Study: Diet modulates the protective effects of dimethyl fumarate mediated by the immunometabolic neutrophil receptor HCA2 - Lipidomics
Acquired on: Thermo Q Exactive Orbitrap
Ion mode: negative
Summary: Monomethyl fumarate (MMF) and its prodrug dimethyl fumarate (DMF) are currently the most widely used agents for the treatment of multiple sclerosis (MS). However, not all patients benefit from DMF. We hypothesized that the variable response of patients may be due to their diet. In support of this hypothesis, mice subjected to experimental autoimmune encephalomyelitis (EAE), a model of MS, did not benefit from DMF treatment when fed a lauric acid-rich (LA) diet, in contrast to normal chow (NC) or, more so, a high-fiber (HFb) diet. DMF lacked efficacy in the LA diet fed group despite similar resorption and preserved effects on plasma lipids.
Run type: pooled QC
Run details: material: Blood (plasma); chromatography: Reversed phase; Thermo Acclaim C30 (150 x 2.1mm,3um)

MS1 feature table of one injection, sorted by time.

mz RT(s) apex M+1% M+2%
1390.7215 241 4.2e5 59 27
1217.6710 241 3.9e5 74 47
538.3147 243 5.6e6 28 4
594.3773 243 1.1e6 29 -
1061.6787 243 4.0e5 72 17
480.3095 245 1.8e6 25 -
534.3562 245 7.8e5 32 -
840.3128 245 4.8e5 38 11
582.3811 265 4.2e5 32 6
655.4253 283 6.6e5 42 11
465.3047 302 3.1e7 32 4
533.2924 302 2.2e6 32 4
550.2826 302 9.3e5 38 -
601.2801 302 8.8e5 35 7
953.5997 302 6.4e5 48 27
669.2679 302 6.1e5 34 10
523.2635 302 4.7e5 32 42
805.2427 302 3.9e5 38 12
737.2555 304 5.8e5 31 10
915.6025 314 1.5e6 63 23
951.5797 314 5.3e5 59 47
479.3218 320 5.0e5 30 4
605.4078 342 5.0e5 41 9
691.5050 344 4.9e5 45 11
736.5209 346 7.1e6 47 13
804.5081 346 9.6e5 48 14
409.3121 351 8.0e5 32 5
574.4523 391 1.3e6 37 6
719.5357 417 1.6e6 44 10
659.5142 417 8.3e5 40 10
764.5511 420 1.9e6 51 13
915.5998 423 1.2e6 55 18
1191.7700 423 7.8e5 60 27
1189.7564 423 5.7e5 88 -
969.6102 423 4.9e5 71 22
1370.7789 425 4.0e6 74 31
722.4983 425 1.1e6 43 11
1438.7667 425 8.0e5 77 34
848.5454 426 9.8e5 55 16
898.5611 426 8.8e5 55 17
745.5510 430 3.1e6 46 12
685.5292 430 1.1e6 41 10
813.5385 430 5.1e5 46 -
881.5249 430 4.3e5 48 15
748.5141 432 6.9e5 43 11
798.5301 438 1.2e6 49 13
588.4668 444 6.7e5 36 7
874.5613 445 3.0e6 51 16
824.5456 447 2.4e6 52 15
942.5487 447 4.8e5 60 18
774.5296 450 3.6e6 44 11
714.5084 450 6.8e5 40 10
842.5172 450 4.1e5 51 -
881.5195 452 8.4e5 51 16
1472.8264 452 4.3e5 72 36
733.5501 459 1.6e6 44 12
673.5288 459 7.4e5 38 7
848.5452 459 5.2e5 51 -
868.5319 462 7.3e5 65 25
936.5200 462 5.3e5 74 24
1004.5070 462 4.3e5 75 26
800.5451 464 6.3e6 53 14
740.5239 464 9.2e5 47 11
1054.5231 464 8.9e5 51 20
807.5030 464 3.9e5 45 17
850.5608 466 1.3e7 53 15
918.5484 466 1.8e6 49 16
986.5355 466 1.2e6 50 18
790.5404 466 1.1e6 49 17
732.5634 466 1.0e6 - -
1122.5101 466 5.6e5 61 21
778.5687 466 4.7e5 51 13
1190.4975 466 4.0e5 54 18
763.5607 471 5.0e5 50 -
857.5189 473 1.8e7 52 16
925.5067 473 2.3e6 54 18
993.4941 473 1.2e6 53 19
1061.4813 473 9.5e5 56 23
1129.4682 473 6.4e5 58 20
1197.4557 473 3.9e5 63 25
826.5612 480 2.1e7 52 13
883.5350 480 8.4e6 49 15
894.5485 480 2.5e6 53 15
766.5394 480 2.4e6 48 12
962.5359 480 1.6e6 53 19
1030.5235 480 1.1e6 56 15
951.5226 480 1.1e6 54 11
1098.5107 480 6.9e5 65 21
1019.5105 480 5.4e5 62 24
1166.4981 480 4.8e5 58 23
1087.4975 480 4.0e5 - -
900.5771 483 6.7e5 66 20
812.5460 483 6.0e5 45 -
833.5198 486 4.8e6 49 13
901.5082 486 7.0e5 41 15
969.4946 486 4.1e5 42 -
1474.8437 490 8.6e5 87 43
820.5152 493 3.2e6 53 15
859.5361 493 2.1e6 48 15
888.5027 493 6.0e5 48 12
1173.7624 496 2.0e6 79 -
868.5330 496 5.5e5 48 15
936.5212 496 4.0e5 49 18
800.5458 498 4.3e6 49 13
788.5458 498 1.3e6 48 -
1221.7828 498 7.3e5 78 37
740.5238 498 6.0e5 45 16
1238.7728 498 4.5e5 82 -
1211.7546 498 4.4e5 77 64
1175.7769 501 7.3e6 78 32
846.5300 501 8.2e5 54 17
828.5630 505 7.0e6 48 14
1054.5230 505 1.2e6 58 -
1122.5105 505 6.8e5 50 24
896.5506 505 5.8e5 62 17
850.5608 508 9.1e7 52 15
747.5661 508 3.9e7 44 11
687.5444 508 1.3e7 40 10
790.5388 508 8.6e6 51 12
918.5483 508 6.3e6 50 17
1553.1251 508 3.1e6 91 50
815.5539 508 3.1e6 65 21
1656.1191 508 2.8e6 109 68
986.5355 508 2.7e6 55 18
1724.1062 508 1.8e6 89 59
1621.1117 508 1.7e6 108 54
1792.0920 508 1.1e6 108 59
1689.1001 508 1.1e6 103 56
840.5324 508 9.3e5 44 27
814.5607 508 9.1e5 - -
864.5753 508 9.0e5 58 17
1450.1321 508 7.9e5 71 -
714.5525 508 6.7e5 53 -
1757.0877 508 6.1e5 106 51
1518.1189 508 5.2e5 - -
1860.0787 508 4.9e5 123 77
1634.1214 508 3.9e5 121 73
760.5572 508 3.9e5 - -
859.5337 511 1.1e6 - -
951.5276 511 5.8e5 58 18
1683.1404 511 5.7e5 - -
876.5769 517 1.2e7 55 15
796.5142 517 5.4e6 47 13
750.5297 517 3.1e6 40 15
944.5641 517 1.3e6 47 19
1588.1922 517 7.6e5 95 49
1012.5516 517 5.9e5 51 -
690.5085 517 5.6e5 52 -
864.5019 517 5.5e5 41 -
1485.2053 517 4.3e5 77 37
782.6390 519 3.7e7 47 12
722.6174 519 9.2e6 41 11
850.6235 519 3.9e6 47 13
918.6141 519 1.8e6 51 13
781.6327 519 1.6e6 - -
1520.2763 519 8.6e5 83 36
1398.8110 519 8.3e5 78 36
885.5485 519 4.0e5 45 -
1614.2147 519 4.0e5 98 -
753.5425 522 3.1e6 45 12
986.6012 522 1.0e6 48 -
890.5182 522 4.9e5 - -
822.5302 524 4.0e6 50 17
844.5333 524 1.1e6 51 -
871.5348 524 1.0e6 59 -
912.5221 524 6.5e5 - -
1514.1803 524 4.2e5 79 -
776.5456 528 1.7e7 45 12
762.5086 528 2.8e6 45 12
716.5244 528 2.7e6 44 10
1030.5233 528 1.0e6 58 -
773.5815 528 1.0e6 42 -
1694.0854 528 5.3e5 - -
1098.5104 528 4.1e5 - -
962.5358 531 2.3e6 56 -
826.4800 531 1.5e6 46 -
1744.0950 531 1.5e6 93 56
1558.1032 531 1.4e6 97 -
1626.0930 531 7.9e5 97 -
1564.1970 531 7.3e5 111 -
1813.0852 531 6.1e5 - -
826.6662 531 4.7e5 - -
826.5613 534 2.1e8 51 -
740.5470 534 5.0e7 43 -
766.5394 534 2.4e7 48 -
1608.1201 534 1.2e7 99 53
894.5482 534 7.9e6 53 15
1676.1085 534 4.2e6 97 50
1522.1067 534 3.8e6 90 40
739.5407 534 3.4e6 - -
772.5138 534 2.7e6 51 10
840.5756 534 1.9e6 51 -
2389.6713 534 1.8e6 141 -
808.5345 534 1.8e6 58 -
1590.0942 534 1.2e6 89 -
2304.6613 534 1.1e6 75 37
816.5315 534 1.1e6 57 41
2457.6563 534 1.1e6 142 -
2525.6473 534 5.4e5 142 -
843.5495 534 4.9e5 - -
1658.0728 534 3.9e5 - -
852.5761 538 4.4e7 53 15
792.5562 538 3.6e6 43 12
1634.1345 538 3.5e6 111 60
920.5641 538 2.3e6 56 18
698.5578 538 2.0e6 48 -
1702.1231 538 1.5e6 - -
1771.1160 538 8.2e5 - -
1704.1318 538 8.2e5 - -
2415.6883 538 7.4e5 116 82
988.5507 538 6.1e5 57 -
866.5903 538 6.1e5 - -
788.5235 538 5.5e5 42 -
2483.6730 538 5.3e5 - -
2552.6505 538 4.5e5 - -
1652.1089 542 1.5e6 94 -
849.6124 542 6.7e5 - -
1720.0975 542 6.4e5 125 -
1747.1082 542 5.4e5 - -
1498.1063 542 5.3e5 55 38
2435.6701 542 4.8e5 87 -
804.5198 545 4.8e6 53 -
1584.1202 545 3.3e6 100 -
798.5299 545 3.1e6 44 -
1611.1350 545 3.1e6 - -
859.5340 545 2.0e6 50 -
2341.6691 545 8.3e5 132 -
438.0976 545 4.2e5 - -
802.5614 549 2.8e8 48 13
742.5396 549 4.1e7 42 12
1560.1209 549 2.7e7 97 49
870.5480 549 8.2e6 48 14
2317.6725 549 5.4e6 131 107
1628.1072 549 5.3e6 91 48
830.5342 549 3.1e6 50 -
816.5758 549 2.6e6 51 12
2385.6594 549 2.0e6 127 90
1696.0961 549 1.3e6 91 53
792.5289 549 1.2e6 50 56
743.4878 549 6.5e5 36 -
819.5504 549 5.9e5 56 -
293.1756 549 5.9e5 18 -
749.5812 549 5.6e5 - -
2453.6469 549 5.6e5 157 -
1552.0935 549 4.4e5 - -
884.5656 549 3.9e5 - -
909.5503 553 1.1e6 - -
361.1631 553 1.0e6 17 -
885.5492 553 8.0e5 - -
767.5583 555 1.1e7 - -
768.5573 555 8.8e6 43 10
1586.1348 555 6.5e6 91 48
738.5087 555 4.2e6 39 -
1654.1243 555 2.6e6 90 48
822.5293 555 1.6e6 49 -
2411.6707 555 9.3e5 124 95
2370.7038 555 7.5e5 86 43
1525.1188 555 4.3e5 - -
2479.6566 555 4.3e5 121 -
828.5766 559 6.4e7 50 14
896.5642 559 4.1e6 54 17
1612.1472 559 1.7e6 94 51
1722.1117 559 1.3e6 89 51
1680.1396 559 9.1e5 91 49
818.5459 559 4.6e5 - -
2437.6844 559 4.5e5 127 96
1764.0838 559 4.1e5 93 59
835.5349 562 2.7e6 51 13
764.5236 562 2.3e6 56 -
938.5362 562 2.0e6 47 14
964.5517 562 1.8e6 48 16
1006.5239 562 9.6e5 53 16
1032.5390 562 8.3e5 53 17
1790.0985 562 5.6e5 103 61
1748.1284 562 5.5e5 82 55
864.5789 566 7.2e5 - -
1074.5111 566 5.3e5 - -
1100.5273 566 4.5e5 - -
780.5197 568 2.2e6 52 -
1691.1400 568 5.4e5 113 -
865.5920 571 6.2e6 52 15
1618.1951 571 3.2e6 78 39
933.5802 571 2.1e6 54 16
714.5088 571 1.9e6 51 -
1555.1631 571 1.7e6 88 41
1686.1840 571 1.5e6 98 46
806.5346 571 1.0e6 47 -
1001.5664 571 9.2e5 54 -
2370.7926 571 8.5e5 114 -
1623.1499 571 8.4e5 94 50
1754.1724 571 6.7e5 97 43
1741.1535 571 4.6e5 72 66
1717.1567 571 4.4e5 98 -
797.6052 575 1.3e8 47 12
737.5838 575 1.9e7 46 11
796.5993 575 8.6e6 - -
1550.2081 575 6.6e6 91 42
1605.1797 575 2.4e6 92 62
1581.1796 575 2.3e6 92 46
920.5643 575 1.3e6 49 -
811.6198 575 1.3e6 47 -
736.5777 575 1.2e6 - -
836.5810 575 1.0e6 46 16
1673.1679 575 1.0e6 88 53
787.5763 575 9.4e5 57 33
1549.2030 575 8.5e5 - -
2302.8069 575 8.3e5 111 -
1649.1684 575 8.1e5 94 44
885.5505 577 1.2e8 52 16
852.5766 577 3.1e7 52 24
1638.1533 577 6.2e6 87 47
792.5562 577 2.6e6 51 21
1706.1425 577 2.0e6 83 48
1772.1049 577 2.0e6 94 77
1669.1271 577 1.5e6 100 54
1693.1260 577 1.3e6 102 61
2390.7491 577 1.1e6 103 74
1637.1512 577 9.4e5 - -
2458.7337 577 6.6e5 122 81
2525.7024 577 6.0e5 136 107
1636.1508 577 5.2e5 - -
1761.1130 577 5.0e5 85 65
2546.6805 577 4.6e5 140 -
2490.7053 577 3.9e5 71 -
953.5378 581 6.0e6 52 19
746.5138 581 1.6e6 51 -
790.5613 581 1.3e6 50 -
740.5235 581 1.2e6 52 -
1794.0861 581 1.0e6 83 49
1737.1134 581 6.2e5 112 52
862.5970 581 5.3e5 60 -
878.5931 585 5.5e6 58 16
810.5665 585 1.9e6 52 -
1021.5253 585 1.3e6 63 19
1089.5133 585 6.7e5 60 18
988.5524 585 4.3e5 65 -
946.5807 587 5.3e5 60 -
756.5199 587 4.9e5 - -
861.5523 594 9.4e6 51 15
840.5785 594 3.1e6 51 -
851.6311 594 1.7e6 52 14
929.5406 594 1.2e6 50 15
997.5280 594 5.8e5 48 -
908.5662 594 4.0e5 52 -
1065.5154 594 3.9e5 53 -
709.5548 599 3.4e6 41 10
764.5270 599 6.7e5 46 -
777.5427 599 6.2e5 45 -
848.5484 602 9.4e5 56 -
812.5840 610 4.9e6 50 14
752.5621 610 5.7e5 48 11
786.5680 610 5.5e5 55 -
806.5370 610 5.5e5 49 -
880.5706 610 5.5e5 58 17
948.5575 610 3.9e5 61 -
473.4007 612 3.4e7 35 6
816.5786 612 6.8e6 49 -
838.5986 612 4.3e6 56 12
947.8096 612 3.5e6 - -
722.5151 612 1.7e6 47 11
884.5660 612 9.2e5 - -
756.5568 612 8.2e5 44 10
842.5931 612 8.1e5 - -
509.3772 612 7.3e5 - -
654.3007 612 7.0e5 40 31
906.5856 612 6.2e5 49 -
952.5532 612 6.0e5 42 -
602.3293 612 5.4e5 - -
1020.5408 612 4.8e5 43 -
974.5734 612 4.1e5 51 -
644.2721 612 4.1e5 36 67
828.5781 615 1.9e7 51 -
519.4062 615 3.5e6 37 -
896.5650 615 2.4e6 53 15
768.5566 615 2.0e6 45 -
1092.7316 615 1.7e6 75 34
1082.7030 615 1.6e6 - -
964.5527 615 1.5e6 54 17
1032.5404 615 9.9e5 59 18
922.5814 615 8.8e5 - -
664.3295 615 8.6e5 40 -
774.5308 615 8.2e5 47 14
1100.5278 615 6.6e5 56 19
678.3814 615 5.3e5 37 -
990.5690 615 5.1e5 55 22
794.5726 615 5.1e5 54 -
748.5313 615 4.9e5 52 -
1512.1077 615 4.8e5 - -
1168.5155 615 4.6e5 51 25
619.3311 615 4.3e5 - -
293.1761 615 4.3e5 - -
854.5934 619 6.3e6 53 15
946.5808 623 4.1e6 59 18
887.5667 623 2.7e6 53 16
818.5736 623 2.3e6 50 12
1014.5685 623 2.1e6 53 19
1082.5561 623 1.2e6 63 -
1150.5435 623 6.2e5 - -
904.6090 623 4.9e5 53 17
878.5937 626 3.2e7 54 18
